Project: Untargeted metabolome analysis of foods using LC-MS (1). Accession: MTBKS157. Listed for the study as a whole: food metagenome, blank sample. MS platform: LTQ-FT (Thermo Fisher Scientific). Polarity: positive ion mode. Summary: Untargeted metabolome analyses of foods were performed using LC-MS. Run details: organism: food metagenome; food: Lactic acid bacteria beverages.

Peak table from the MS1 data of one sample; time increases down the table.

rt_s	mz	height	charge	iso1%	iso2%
2139	599.604	4.2e4	-	-	-
2139	370.198	3.9e4	-	-	-
2139	738.570	3.6e4	-	-	-
2139	738.968	2.4e4	-	-	-
2139	738.766	2.4e4	-	-	-
2139	1060.015	2.2e4	-	-	-
2139	748.883	2.0e4	-	-	-
2139	613.688	1.0e4	-	-	-
2143	583.768	5.9e4	2	59	-
2143	736.365	2.5e4	-	-	-
2143	662.312	2.1e4	3	146	-
2143	705.961	2.0e4	-	-	-
2143	804.435	1.7e4	-	-	-
2143	518.837	1.1e4	-	-	-
2147	638.795	8.5e4	2	58	-
2147	783.362	5.2e4	2	65	-
2147	627.275	4.9e4	-	-	-
2147	708.371	1.6e4	-	-	-
2152	773.856	7.1e4	2	74	-
2152	555.303	6.5e4	2	53	-
2152	629.324	5.0e4	-	-	-
2152	843.093	2.4e4	-	-	-
2152	723.088	2.0e4	2	95	-
2157	580.291	5.3e4	2	50	-
2157	667.369	1.6e4	-	-	-
2162	545.258	6.2e4	3	99	-
2162	831.423	5.1e4	-	-	-
2162	682.828	5.0e4	-	-	-
2162	1060.275	1.7e4	-	-	-
2162	546.463	1.6e4	-	-	-
2162	564.717	9.3e3	-	-	-
2166	511.575	8.9e4	3	71	-
2166	716.367	8.3e4	2	61	-
2166	610.817	5.1e4	-	-	-
2166	662.865	5.0e4	-	-	-
2166	706.333	4.9e4	2	71	-
2166	706.079	3.6e4	2	129	-
2166	722.899	2.6e4	-	-	-
2166	612.644	2.0e4	-	-	-
2171	702.337	8.6e4	2	68	-
2171	470.740	6.1e4	-	-	-
2171	457.259	1.7e4	-	-	-
2176	665.570	8.4e4	2	127	-
2176	780.920	1.9e4	-	-	-
2176	759.335	1.6e4	-	-	-
2176	610.565	1.4e4	-	-	-
2176	628.574	1.1e4	-	-	-
2181	433.218	8.7e4	1	21	-
2181	491.240	6.3e4	3	95	-
2181	765.334	4.5e4	-	-	-
2181	643.066	2.8e4	-	-	-
2181	505.245	2.5e4	-	-	-
2181	683.580	1.8e4	-	-	-
2186	1133.055	3.9e4	-	-	-
2186	833.071	3.6e4	3	179	-
2186	601.621	2.8e4	-	-	-
2186	643.318	2.8e4	-	-	-
2186	1133.302	2.3e4	-	-	-
2191	1132.802	3.9e4	-	-	-
2191	773.851	3.8e4	-	-	-
2191	899.430	1.9e4	-	-	-
2195	641.873	7.1e4	-	-	-
2195	254.102	5.8e4	-	-	-
2195	692.314	4.3e4	-	-	-
2195	877.437	3.2e4	-	-	-
2195	500.649	1.9e4	-	-	-
2195	520.709	1.4e4	-	-	-
2200	750.204	3.7e4	-	-	-
2200	677.021	3.6e4	-	-	-
2200	614.735	3.4e4	-	-	-
2200	516.972	3.1e4	-	-	-
2200	523.250	2.7e4	-	-	-
2200	675.748	2.3e4	-	-	-
2200	748.641	2.2e4	-	-	-
2200	198.185	1.2e4	-	-	-
2204	497.244	7.1e4	2	63	-
2204	997.809	5.3e4	-	-	-
2204	351.151	5.2e4	-	-	-
2204	519.210	4.6e4	-	-	-
2204	865.473	4.6e4	-	-	-
2204	962.245	4.4e4	-	-	-
2204	964.823	4.0e4	-	-	-
2204	517.717	3.8e4	-	-	-
2204	518.236	3.6e4	-	-	-
2204	946.479	3.5e4	-	-	-
2204	967.420	3.3e4	-	-	-
2204	1021.500	3.2e4	-	-	-
2204	560.320	3.0e4	-	-	-
2204	1120.602	2.8e4	-	-	-
2204	998.825	2.2e4	-	-	-
2204	1380.933	2.2e4	-	-	-
2204	563.829	2.2e4	-	-	-
2204	846.062	2.0e4	-	-	-
2204	996.859	1.7e4	-	-	-
2204	839.168	1.6e4	-	-	-
2204	999.982	1.5e4	-	-	-
2209	489.748	3.9e4	-	-	-
2209	518.085	1.0e4	-	-	-
2214	721.394	5.2e4	-	-	-
2219	669.366	7.9e4	-	-	-
